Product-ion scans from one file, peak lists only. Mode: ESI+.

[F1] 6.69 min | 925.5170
**+ below 5%** 229.046 582.498 597.475 621.514 838.822 892.555
**++ 5-20%** 599.462
**++++ above 50% of base peak** 599.503 599.517

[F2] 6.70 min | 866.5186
**+ below 5%** 174.081 381.194
**++ 5-20%** 573.457 844.577
**+++ 20-50%** 866.519
**++++ above 50% of base peak** 595.478

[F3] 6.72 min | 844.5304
**+ below 5%** 272.054
**++ 5-20%** 174.082
**+++ 20-50%** 844.524
**++++ above 50% of base peak** 573.487

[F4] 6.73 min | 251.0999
**+ below 5%** 44.037 77.036 83.054 101.064 119.104 125.087
**++ 5-20%** 77.038 84.045 129.071 149.025 192.054 223.973
**+++ 20-50%** 122.058
**++++ above 50% of base peak** 59.059 105.034

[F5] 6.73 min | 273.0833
**++++ above 50% of base peak** 59.057 111.045 136.062 196.889 255.184

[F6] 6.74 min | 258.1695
**+ below 5%** 111.082
**++ 5-20%** 58.067 61.031 70.065 85.063 93.071 106.086 126.066 135.113 240.153
**+++ 20-50%** 59.060 98.975 116.070 144.100 207.031 258.171
**++++ above 50% of base peak** 88.075

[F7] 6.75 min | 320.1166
**+++ 20-50%** 57.033 81.049 120.088 172.063 215.025 228.091 276.120
**++++ above 50% of base peak** 127.033 186.111 217.062

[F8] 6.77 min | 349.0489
**++ 5-20%** 57.071 59.061 91.054 98.982 120.055 144.931 159.025 167.030 217.955 305.139 331.060
**+++ 20-50%** 127.027
**++++ above 50% of base peak** 186.106

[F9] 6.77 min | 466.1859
**+ below 5%** 59.059 343.014 345.004
**++++ above 50% of base peak** 158.154

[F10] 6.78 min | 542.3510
**++ 5-20%** 169.138 197.130 227.169 285.051 323.201 423.269 429.249
**+++ 20-50%** 70.071 86.098 183.148 211.138 310.215 324.213 395.323 429.267 437.305 443.295
**++++ above 50% of base peak** 324.228

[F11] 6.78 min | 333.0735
**++ 5-20%** 98.979 185.041 202.996 224.061 287.058 315.106
**++++ above 50% of base peak** 98.985 333.074

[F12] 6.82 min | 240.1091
**+++ 20-50%** 56.960 56.963 73.026 83.053 116.943 123.014 129.941 149.023 157.972 161.035 165.071 182.035 222.182
**++++ above 50% of base peak** 98.978 166.074

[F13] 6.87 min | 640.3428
**+ below 5%** 220.040 268.050 520.292 604.311
**++ 5-20%** 478.298 556.295
**++++ above 50% of base peak** 337.276

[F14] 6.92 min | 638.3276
**+ below 5%** 62.060 169.099 270.070 309.331 459.244 547.942 580.160
**++ 5-20%** 553.195
**++++ above 50% of base peak** 335.251

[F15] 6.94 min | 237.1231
**++ 5-20%** 59.045 98.988 105.066 152.102
**+++ 20-50%** 125.073
**++++ above 50% of base peak** 120.080

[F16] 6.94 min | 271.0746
**+ below 5%** 43.054 105.041 137.044 137.056 166.020 173.116 188.985 198.967 219.059 227.188
**++ 5-20%** 59.064 134.059 150.050 175.085 176.092 219.071
**+++ 20-50%** 152.066
**++++ above 50% of base peak** 152.073

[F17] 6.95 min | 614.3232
**++ 5-20%** 89.056 220.033 223.078 271.009 299.071 337.284 355.060 391.240 415.256 457.197 493.567 581.145
**+++ 20-50%** 358.064
**++++ above 50% of base peak** 311.251

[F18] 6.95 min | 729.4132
**+ below 5%** 559.884
**++ 5-20%** 588.519 588.550
**++++ above 50% of base peak** 729.415

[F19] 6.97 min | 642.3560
**+ below 5%** 86.057 127.036 157.129 206.090 286.065 433.672 504.304 558.288 570.317
**++ 5-20%** 462.289 480.304 504.333 558.325 588.319 588.336 606.341
**++++ above 50% of base peak** 339.293

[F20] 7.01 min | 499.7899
**++++ above 50% of base peak** 86.094 157.125 314.263 384.730 406.716 457.218

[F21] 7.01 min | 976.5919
**+++ 20-50%** 924.588 959.641
**++++ above 50% of base peak** 846.482

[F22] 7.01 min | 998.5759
**+ below 5%** 995.387 995.471
**++++ above 50% of base peak** 998.563

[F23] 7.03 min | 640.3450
**+ below 5%** 172.099 206.098 337.229 460.250 520.293 568.259
**++ 5-20%** 86.060 152.076 417.242 460.280 502.281 538.313 556.285 568.299 586.300 604.346
**+++ 20-50%** 478.295
**++++ above 50% of base peak** 337.276

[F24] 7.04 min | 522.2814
**++++ above 50% of base peak** 337.276

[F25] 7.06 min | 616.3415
**++ 5-20%** 123.084 140.069 152.064 170.078 170.089 451.889 451.919 478.280 496.291 532.273 544.291 562.296
**+++ 20-50%** 436.302 454.290 532.318 562.313 580.323
**++++ above 50% of base peak** 313.272

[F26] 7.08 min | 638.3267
**++ 5-20%** 167.046 170.079 259.245 329.938 423.223 449.986 476.242 500.252 500.268 553.084
**+++ 20-50%** 518.270 566.298 584.287 602.286
**++++ above 50% of base peak** 335.272 361.272 476.264

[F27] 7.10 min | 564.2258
**+ below 5%** 459.118
**++ 5-20%** 459.181 534.209
**++++ above 50% of base peak** 477.200

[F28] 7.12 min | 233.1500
**++++ above 50% of base peak** 106.904 149.051 159.062 191.019 216.020

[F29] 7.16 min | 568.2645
**++ 5-20%** 89.057 139.907 188.063 294.933 463.190 471.910 507.183
**++++ above 50% of base peak** 463.217 481.212 568.264

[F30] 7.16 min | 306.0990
**++ 5-20%** 46.067 74.065 107.066 126.016 139.057 148.086 168.145 171.134 188.065 192.021 247.082 306.098
**+++ 20-50%** 176.029 219.032
**++++ above 50% of base peak** 203.034 262.112
